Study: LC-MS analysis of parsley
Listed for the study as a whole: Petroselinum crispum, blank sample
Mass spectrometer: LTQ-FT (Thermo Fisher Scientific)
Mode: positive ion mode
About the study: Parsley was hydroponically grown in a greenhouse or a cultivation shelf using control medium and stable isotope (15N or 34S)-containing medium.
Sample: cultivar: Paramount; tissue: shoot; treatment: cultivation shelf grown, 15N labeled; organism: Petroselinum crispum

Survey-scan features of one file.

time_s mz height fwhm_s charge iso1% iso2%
2461 502.2858 1.6e5 15 1 21 -
2476 441.2329 1.7e5 29 1 22 -
2490 549.1402 2.3e5 14 1 18 -
2504 363.1649 1.6e5 15 1 16 -
2511 599.1965 1.2e6 14 1 27 4
2511 455.2488 1.9e5 14 1 23 -
2512 344.1339 2.9e5 26 - - -
2512 653.2077 1.5e5 20 1 29 8
2514 401.1806 1.4e5 16 1 18 -
2522 473.2016 3.4e5 22 1 21 3
2523 457.1834 2.7e5 17 1 21 -
2531 611.1599 1.5e6 13 1 25 4
2545 829.2187 1.5e5 14 1 37 10
2552 549.2538 1.1e6 14 1 23 3
2560 691.2346 1.9e7 10 1 29 6
2560 690.2406 3.4e5 10 - - -
2561 581.1509 1.7e5 14 1 27 -
2566 429.1393 1.8e5 17 1 22 -
2569 608.2193 3.6e5 16 1 22 3
2573 503.1910 1.4e6 16 1 22 3
2573 705.2526 4.5e5 13 1 37 8
2574 1211.4342 1.6e5 10 1 59 27
2577 691.2346 1.9e7 11 1 29 6
2577 690.2406 3.1e5 11 - - -
2581 735.2262 7.2e5 12 1 36 7
2583 471.1500 2.4e5 28 - - -
2587 845.3395 1.5e5 15 1 46 14
2605 395.1912 2.2e5 36 1 19 -
2606 721.2458 1.3e6 11 - - -
2608 483.2603 1.7e5 11 2 50 -
2613 503.2486 3.3e5 13 1 23 3
2621 735.2243 3.0e6 14 1 31 6
2622 721.2462 1.2e6 12 1 34 7
2626 349.0711 1.8e5 21 - - -
2647 677.1924 3.7e5 20 1 27 6
2647 659.1821 1.4e5 22 1 31 -
2648 497.1137 2.0e5 20 1 19 -
2650 694.2188 4.5e5 22 - - -
2656 681.1615 3.1e5 21 1 29 7
2663 787.2073 7.6e5 15 1 34 9
2663 817.2191 1.8e5 15 1 39 11
2667 505.2638 1.4e6 14 1 23 2
2667 373.2221 2.1e5 14 1 20 -
2671 813.2087 2.6e5 31 1 36 10
2673 765.2374 1.6e5 14 1 37 -
2681 433.1129 2.3e5 14 1 19 -
2683 783.2425 1.3e5 16 1 38 9
2687 817.2189 4.1e5 24 1 37 11
2687 695.1459 2.0e5 16 1 28 9
2691 430.1343 5.4e5 15 1 19 -
2691 842.2355 2.6e5 12 1 32 11
2693 413.1076 1.4e6 15 1 15 1
2693 825.2082 1.3e6 13 1 33 9
2693 845.2721 2.2e5 15 1 44 11
2693 433.1705 1.8e5 21 1 19 -
2695 661.1611 2.2e5 13 1 31 6
2695 497.1138 2.1e5 15 1 23 -
2698 883.2504 1.0e6 23 1 39 -
2698 719.2035 5.1e5 21 1 34 -
2698 635.2551 2.8e5 19 1 30 5
2698 614.3358 1.4e5 12 - - -
2702 777.2449 9.8e5 17 1 31 9
2702 613.1979 5.0e5 17 1 25 -
2702 348.1289 1.8e5 20 1 16 -
2704 307.1022 1.4e6 20 1 11 2
2704 516.2078 2.7e5 24 - - -
2704 555.1559 2.5e5 21 1 28 -
2704 325.1130 2.4e5 20 1 15 -
2704 289.0917 2.0e5 17 1 12 -
2706 471.1490 4.8e6 20 1 16 1
2706 941.2920 1.5e6 17 1 39 12
2706 488.1763 1.1e6 22 1 21 2
2706 958.3202 4.4e5 19 1 46 17
2706 697.1615 2.1e5 15 1 36 -
2708 667.1509 4.6e5 13 1 30 -
2708 900.2787 2.5e5 24 - - -
2713 669.2705 4.0e5 12 1 33 6
2715 1035.2997 8.8e5 7 1 47 17
2715 977.2576 2.8e5 9 1 43 14
2715 589.1922 1.4e5 24 1 33 -
2718 1132.3168 1.9e5 32 1 26 8
2725 565.1416 1.4e6 29 1 34 4
2725 271.0602 6.4e5 22 1 15 -
2727 565.1539 3.5e7 27 1 23 3
2727 1131.3133 7.2e5 32 - - -
2728 271.0588 2.2e5 23 1 15 -
2735 1129.3022 3.9e6 30 1 53 -
2745 993.2891 2.9e5 19 1 53 19
2750 429.1393 3.8e5 19 1 21 -
2750 873.2101 1.7e5 14 1 40 10
2750 599.1976 1.6e5 14 1 30 -
2750 446.1660 1.3e5 17 1 14 -
2760 699.2810 4.1e5 21 1 33 -
2762 1159.3151 3.7e5 19 1 57 24
2765 1189.3258 8.0e5 12 1 54 22
2784 301.0704 2.4e5 10 - - -
2788 1192.3367 1.5e5 22 1 23 -
2791 595.1643 1.6e7 22 1 22 3
2791 1189.3235 2.7e6 18 1 57 19
2791 301.0707 2.9e5 8 1 17 -
